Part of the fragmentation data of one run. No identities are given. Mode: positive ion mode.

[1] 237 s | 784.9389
low (0-10%): 208.068; 319.241; 338.257; 395.256; 413.265; 414.268; 463.190; 464.262; 482.279; 484.230; 484.252; 499.292; 503.267; 516.298; 517.283; 521.275; 522.272
mid (10-40%): 337.251; 463.268; 480.277; 481.281; 498.291; 502.260; 520.272; 539.287; 540.276
high (40-100%): 462.265; 538.280

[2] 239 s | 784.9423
low (0-10%): 148.001; 184.066; 338.259; 395.252; 413.264; 414.270; 464.270; 465.271; 481.277; 482.280; 484.248; 499.245; 499.292; 503.269; 516.297; 517.307; 521.272; 522.269; 540.281
mid (10-40%): 337.253; 463.268; 480.275; 498.287; 502.259; 520.268; 539.283
high (40-100%): 462.265; 538.278

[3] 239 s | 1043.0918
low (0-10%): 337.254; 465.268; 481.209; 482.280; 500.290; 501.290; 518.304; 520.272; 533.323; 540.284; 1013.586; 1031.404; 1034.571; 1035.576
mid (10-40%): 463.269; 464.260; 481.281; 499.293; 517.303; 539.283; 1032.604; 1033.608
high (40-100%): 462.266; 480.275; 498.286; 516.297; 538.280; 1031.597

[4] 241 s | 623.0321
low (0-10%): 247.935; 269.937; 287.949; 289.944; 290.928; 291.939; 292.925; 311.946; 329.952; 333.950; 353.956; 373.962; 395.969; 457.982; 478.986; 559.023
mid (10-40%): 331.953; 351.959; 393.968; 413.976; 415.972; 455.987; 475.994; 541.009; 558.015
high (40-100%): 477.989; 540.006; 623.033

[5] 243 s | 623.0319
low (0-10%): 245.937; 269.936; 287.948; 289.944; 290.928; 291.938; 329.960; 331.955; 351.956; 353.953; 373.966; 395.966; 411.984; 457.983; 478.985; 559.021
mid (10-40%): 393.969; 413.976; 415.972; 455.987; 475.993; 477.989; 541.010; 558.015
high (40-100%): 540.006; 623.032

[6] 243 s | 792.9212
low (0-10%): 126.025; 227.140; 319.242; 338.264; 465.263; 481.281; 482.227; 482.274; 499.286; 500.299; 501.231; 516.290; 518.226; 538.282; 554.247
mid (10-40%): 337.253; 463.266; 464.271; 480.275; 498.280; 500.220
high (40-100%): 462.266

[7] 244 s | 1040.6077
low (0-10%): 337.251; 465.265; 483.281; 501.297; 518.300; 520.265; 533.325; 540.284; 1013.597; 1014.588; 1031.424; 1034.587
mid (10-40%): 463.269; 464.271; 481.280; 482.278; 499.293; 500.283; 517.304; 539.284; 1033.604
high (40-100%): 462.264; 480.277; 498.288; 516.299; 538.279; 1031.598; 1032.601

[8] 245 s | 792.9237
low (0-10%): 319.242; 338.257; 352.159; 420.222; 482.277; 499.295; 501.219; 516.295; 518.193; 518.228; 520.266; 536.244; 538.283; 539.284; 554.245; 555.245
mid (10-40%): 337.241; 463.266; 464.268; 480.276; 481.277; 498.286; 500.212
high (40-100%): 462.266

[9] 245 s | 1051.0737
low (0-10%): 337.249; 341.274; 482.286; 500.278; 516.220; 518.302; 520.273; 533.328; 540.283; 554.249; 1013.580; 1034.519; 1034.586
mid (10-40%): 463.270; 464.264; 481.279; 499.292; 517.299; 538.213; 539.284; 1031.588; 1032.603; 1033.539
high (40-100%): 462.267; 480.277; 498.288; 516.296; 538.278

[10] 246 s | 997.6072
low (0-10%): 319.246; 336.238; 338.255; 353.254; 429.235; 448.291; 462.171; 466.292; 483.293; 483.325; 499.295; 516.290
mid (10-40%): 335.234; 337.249; 410.266; 411.265; 429.280; 447.293; 463.268; 465.302; 480.278; 481.278; 482.308; 498.287
high (40-100%): 428.277; 446.288; 462.265; 464.297

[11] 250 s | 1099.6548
low (0-10%): 104.112; 412.204; 463.271; 466.251; 467.254; 480.273; 481.275; 498.287; 499.290; 516.298; 534.321; 552.328; 566.339; 567.341; 585.239; 586.288; 586.369
mid (10-40%): 184.074; 462.268; 585.360
high (40-100%): 584.357

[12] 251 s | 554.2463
low (0-10%): 104.110; 125.002; 163.064; 185.075; 210.124; 337.256; 381.264; 384.223; 385.233; 403.248; 462.281; 463.253; 500.214; 516.303; 518.175; 518.234; 519.219; 534.317; 536.159; 537.233; 552.325
mid (10-40%): 402.233; 536.237
high (40-100%): 184.074; 554.244

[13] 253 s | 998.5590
low (0-10%): 126.026; 227.144; 319.236; 335.236; 338.260; 353.247; 411.276; 420.214; 447.291; 465.300; 481.280; 483.313; 499.293; 516.294; 517.300; 538.282
mid (10-40%): 337.252; 410.271; 428.276; 429.278; 446.287; 463.269; 464.297; 482.302; 498.287
high (40-100%): 462.264; 480.278

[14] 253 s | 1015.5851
low (0-10%): 337.252; 410.270; 429.284; 447.294; 462.164; 465.281; 481.214; 483.311; 500.283; 501.281; 501.327; 518.273; 518.306; 538.282; 997.610; 998.575
mid (10-40%): 428.278; 446.289; 463.265; 464.282; 481.281; 482.301; 499.293; 517.305
high (40-100%): 462.267; 480.278; 498.288; 516.301

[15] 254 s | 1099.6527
low (0-10%): 104.111; 184.075; 337.252; 412.212; 463.269; 464.268; 467.247; 481.290; 498.279; 499.282; 516.303; 534.315; 535.316; 538.281; 552.323; 553.328; 566.341; 585.268; 586.328; 586.364
mid (10-40%): 462.264; 466.257; 480.276; 585.359
high (40-100%): 584.355

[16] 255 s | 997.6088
low (0-10%): 336.239; 353.247; 482.284; 500.214; 502.259; 961.471
mid (10-40%): 335.237; 337.249; 410.267; 411.265; 429.282; 447.295; 463.272; 465.303; 481.283; 486.279; 499.281; 516.296; 520.271; 539.284; 554.240
high (40-100%): 428.277; 446.288; 462.264; 464.303; 480.275; 498.286; 538.282

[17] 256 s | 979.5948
low (0-10%): 319.241; 335.236; 338.255; 353.247; 410.268; 429.282; 447.291; 465.301; 482.278; 499.290; 516.297; 517.301; 979.597
mid (10-40%): 337.251; 428.278; 446.288; 463.269; 464.294; 481.279; 498.286
high (40-100%): 462.266; 480.276

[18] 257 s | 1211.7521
low (0-10%): 428.270; 447.291; 463.269; 466.298; 481.279; 486.273; 500.283; 517.296; 518.298; 928.607; 929.604; 979.406; 982.603; 1032.604; 1033.594
mid (10-40%): 446.290; 462.263; 465.302; 480.278; 499.296; 516.297; 927.604; 980.600; 981.600; 1031.598
high (40-100%): 464.298; 498.289; 979.597

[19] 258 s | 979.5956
low (0-10%): 319.238; 335.237; 338.254; 353.247; 410.268; 429.284; 447.293; 465.302; 482.273; 499.292; 516.299
mid (10-40%): 337.252; 428.278; 446.289; 463.269; 464.298; 481.280; 498.286
high (40-100%): 462.266; 480.276

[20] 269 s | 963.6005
low (0-10%): 336.240; 339.266; 353.245; 411.270; 447.290; 466.285; 483.296; 501.303
mid (10-40%): 335.235; 410.266; 428.277; 429.280; 446.288; 465.286; 482.291; 500.303
high (40-100%): 464.282

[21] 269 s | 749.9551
low (0-10%): 339.264; 466.284; 483.293; 484.294; 501.308
mid (10-40%): 465.285; 482.291; 500.303
high (40-100%): 464.281

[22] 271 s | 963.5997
low (0-10%): 319.240; 335.235; 338.253; 339.268; 410.267; 414.287; 428.277; 446.290; 449.306; 467.317; 483.294; 501.305
mid (10-40%): 337.251; 413.285; 431.296; 448.302; 465.285; 466.313; 482.290; 500.302
high (40-100%): 412.282; 430.292; 464.281

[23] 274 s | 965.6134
low (0-10%): 319.241; 338.255; 339.265; 414.289; 432.302; 449.306; 467.315; 483.294; 501.304
mid (10-40%): 337.250; 413.285; 431.296; 448.301; 465.283; 466.312; 482.292; 500.304
high (40-100%): 412.282; 430.292; 464.280

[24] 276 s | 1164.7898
low (0-10%): 413.286; 431.296; 449.307; 468.318; 933.631
mid (10-40%): 412.282; 430.293; 448.305; 467.318; 932.630
high (40-100%): 466.314; 931.628

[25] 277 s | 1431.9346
low (0-10%): 413.290; 431.297; 449.307; 465.284; 468.321; 483.289; 501.306; 502.306; 931.625; 932.637; 967.611; 968.623
mid (10-40%): 412.282; 430.294; 448.303; 464.280; 467.318; 482.293; 500.305; 966.619
high (40-100%): 466.314; 965.617

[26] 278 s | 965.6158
low (0-10%): 319.241; 338.254; 339.264; 414.289; 432.301; 449.308; 467.318; 483.295; 501.306
mid (10-40%): 337.251; 413.286; 431.297; 448.303; 465.284; 466.312; 482.292; 500.302
high (40-100%): 412.282; 430.293; 464.281

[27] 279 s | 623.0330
low (0-10%): 125.993; 269.939; 287.945; 289.945; 291.936; 309.946; 351.957; 353.955; 373.966; 395.969; 457.983; 478.980; 559.019
mid (10-40%): 331.951; 393.969; 413.976; 415.971; 455.984; 475.994; 541.007; 558.016
high (40-100%): 477.988; 540.005; 623.031

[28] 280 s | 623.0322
low (0-10%): 269.939; 287.946; 289.943; 290.928; 291.937; 329.957; 333.948; 351.958; 353.954; 373.963; 395.966; 457.983; 476.995; 478.986; 559.024
mid (10-40%): 331.954; 393.969; 413.976; 415.971; 455.987; 475.991; 477.988; 541.008; 558.016
high (40-100%): 540.006; 623.032

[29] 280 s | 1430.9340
low (0-10%): 412.284; 413.288; 431.298; 449.310; 464.280; 468.320; 482.291; 501.303; 502.299; 933.640; 968.627
mid (10-40%): 430.293; 448.306; 467.317; 500.302; 931.628; 932.634; 967.619
high (40-100%): 466.315; 965.617; 966.622

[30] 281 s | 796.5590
low (0-10%): 158.082; 209.135; 213.165; 227.144; 319.241; 320.248; 338.254; 414.287; 431.295; 448.303; 466.308
mid (10-40%): 337.250; 413.285; 430.294
high (40-100%): 412.283

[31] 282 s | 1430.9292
low (0-10%): 412.282; 413.288; 431.297; 449.300; 464.280; 466.178; 468.322; 482.297; 483.294; 501.310; 502.309; 933.636; 968.625
mid (10-40%): 430.294; 448.305; 467.318; 500.303; 931.628; 932.632; 967.624
high (40-100%): 466.316; 965.616; 966.619

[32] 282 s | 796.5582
low (0-10%): 158.084; 199.154; 209.135; 213.165; 227.144; 302.175; 304.193; 320.240; 414.281; 432.297; 448.295; 464.270; 466.312; 488.304
mid (10-40%): 319.240; 337.252; 338.256; 413.287; 430.294; 431.293
high (40-100%): 412.284

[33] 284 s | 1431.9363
low (0-10%): 413.284; 431.298; 449.305; 465.286; 468.324; 483.295; 502.305; 932.633; 933.638; 968.619
mid (10-40%): 412.282; 430.294; 448.305; 464.281; 467.319; 482.292; 500.304; 501.309; 931.627; 966.625; 967.614
high (40-100%): 466.315; 965.617

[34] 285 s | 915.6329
low (0-10%): 227.140; 319.242; 338.257; 339.269; 416.310; 433.309; 449.309; 450.321; 467.319
mid (10-40%): 337.252; 413.285; 415.300; 431.296; 432.309; 448.302; 466.313
high (40-100%): 412.282; 414.297; 430.293

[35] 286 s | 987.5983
low (0-10%): 337.253; 338.252; 414.297; 431.298; 432.295; 448.303; 449.315; 465.281; 467.300; 482.283; 486.270; 490.301; 500.299; 505.272; 506.273; 524.286; 538.253
mid (10-40%): 397.273; 412.282; 413.285; 430.293; 464.284; 466.316; 489.301; 504.274; 523.289
high (40-100%): 488.296; 522.286

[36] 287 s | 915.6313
low (0-10%): 199.151; 209.133; 227.144; 227.184; 319.236; 320.251; 338.255; 339.262; 384.283; 416.311; 431.242; 433.311; 449.307; 450.310; 464.280; 467.318; 488.297
mid (10-40%): 337.255; 413.283; 415.300; 431.296; 432.307; 448.303; 466.317
high (40-100%): 412.282; 414.297; 430.295

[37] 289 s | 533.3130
low (0-10%): 104.110; 107.090; 125.000; 145.105; 147.121; 159.121; 161.133; 199.148; 201.165; 213.166; 215.180; 227.182; 241.196; 253.194; 255.210; 281.227; 363.303; 417.335; 461.270; 462.266; 479.277; 480.284; 518.322
mid (10-40%): 381.312; 382.317; 400.326
high (40-100%): 184.074; 399.323

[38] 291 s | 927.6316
low (0-10%): 172.098; 213.163; 227.143; 309.255; 338.255; 356.267; 373.270; 413.242; 428.300; 431.300; 446.302; 463.329; 481.337
mid (10-40%): 319.242; 355.261; 413.285; 427.302; 445.313; 449.306; 462.318; 466.311; 480.330
high (40-100%): 337.250; 412.283; 426.297; 430.293; 444.309; 448.303

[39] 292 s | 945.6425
low (0-10%): 319.240; 338.255; 428.303; 431.294; 446.315; 448.241; 449.306; 463.321; 464.281; 465.279; 467.318; 481.338; 502.314
mid (10-40%): 337.250; 413.288; 427.303; 430.294; 445.315; 448.304; 462.319; 466.316; 480.329
high (40-100%): 412.282; 426.299; 444.310

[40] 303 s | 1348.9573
low (0-10%): 434.316; 451.324; 881.633; 901.650
mid (10-40%): 415.303; 433.313; 450.320; 899.639; 900.640
high (40-100%): 414.299; 432.309

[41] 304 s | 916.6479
low (0-10%): 158.085; 227.147; 298.273; 319.240; 338.255; 339.267; 416.306; 434.315; 449.307; 451.323; 467.317; 471.294
mid (10-40%): 337.251; 413.288; 415.303; 431.300; 433.313; 448.301; 450.319; 466.312; 470.287; 472.302
high (40-100%): 412.283; 414.298; 430.295; 432.309

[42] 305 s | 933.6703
low (0-10%): 137.048; 319.240; 338.252; 339.264; 416.309; 426.304; 429.292; 433.314; 451.323; 468.325; 470.288; 484.356; 489.298
mid (10-40%): 337.252; 413.290; 415.301; 431.298; 432.307; 448.301; 449.307; 450.319; 467.318; 472.300
high (40-100%): 412.284; 414.300; 430.294; 466.315; 488.299

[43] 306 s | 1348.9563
low (0-10%): 415.302; 433.313; 452.327; 901.643
mid (10-40%): 414.298; 432.309; 451.323; 899.638; 900.640
high (40-100%): 450.320

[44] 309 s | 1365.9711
low (0-10%): 415.302; 430.296; 433.311; 448.306; 452.327; 467.319; 472.301; 899.641; 900.643; 915.643; 916.649; 917.657
mid (10-40%): 414.298; 432.309; 451.324; 466.314
high (40-100%): 450.319

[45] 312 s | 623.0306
low (0-10%): 184.071; 269.937; 287.948; 289.944; 290.922; 291.941; 329.959; 333.942; 349.967; 351.959; 353.958; 373.961; 391.981; 395.962; 444.312; 457.978; 557.944
mid (10-40%): 331.952; 393.968; 413.980; 415.968; 455.987; 475.992; 477.988; 541.011; 558.014
high (40-100%): 540.005; 623.030

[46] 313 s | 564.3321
low (0-10%): 125.000; 185.077; 186.081; 258.111; 514.278; 533.301
mid (10-40%): 104.110; 532.304
high (40-100%): 184.074

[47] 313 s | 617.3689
high (40-100%): 107.087; 109.106; 121.102; 135.119; 159.030; 161.132; 175.148; 177.166; 179.144; 184.074; 187.155; 189.162; 201.164; 203.144; 203.182; 205.162; 213.159; 217.163; 366.321; 367.308; 385.310; 393.956; 423.326; 441.339; 442.345; 443.316; 477.988; 540.010

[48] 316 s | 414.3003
mid (10-40%): 107.088; 109.104; 171.118; 175.147; 255.214
high (40-100%): 133.103; 145.104; 147.120; 158.081; 159.119; 161.136; 173.134; 177.129; 185.133; 187.155; 199.149; 201.164; 209.132; 211.149; 213.163; 215.181; 225.162; 227.178; 229.161; 321.256; 339.265; 382.305; 414.299

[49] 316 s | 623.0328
low (0-10%): 184.073; 204.974; 247.935; 269.937; 287.952; 289.942; 290.918; 311.951; 329.954; 333.940; 351.959; 353.949; 395.966; 409.304; 427.314; 457.980; 478.975
mid (10-40%): 331.955; 393.967; 413.976; 415.972; 455.983; 475.991; 541.012; 558.017
high (40-100%): 477.988; 540.005; 623.031

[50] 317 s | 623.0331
low (0-10%): 184.072; 248.982; 269.935; 287.947; 289.945; 291.938; 309.953; 311.946; 333.948; 349.961; 351.961; 353.956; 373.967; 393.904; 457.986; 478.991; 559.017
mid (10-40%): 331.953; 393.972; 413.975; 415.969; 455.985; 475.996; 477.986; 541.010; 558.017
high (40-100%): 540.006; 623.033

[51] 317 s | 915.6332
low (0-10%): 158.079; 213.161; 319.235; 320.240; 321.262; 338.256; 339.262; 416.302; 428.317; 431.294; 433.310; 448.305; 449.303; 451.323; 452.327; 467.310; 468.303; 472.307
mid (10-40%): 184.074; 337.251; 413.289; 415.303; 430.292; 432.309; 450.322; 466.315
high (40-100%): 412.282; 414.298

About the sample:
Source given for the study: animalia
MS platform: maXis
Preparation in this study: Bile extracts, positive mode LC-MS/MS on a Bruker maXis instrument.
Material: bile
Method: positive mode LC-MS/MS, maXis
Study: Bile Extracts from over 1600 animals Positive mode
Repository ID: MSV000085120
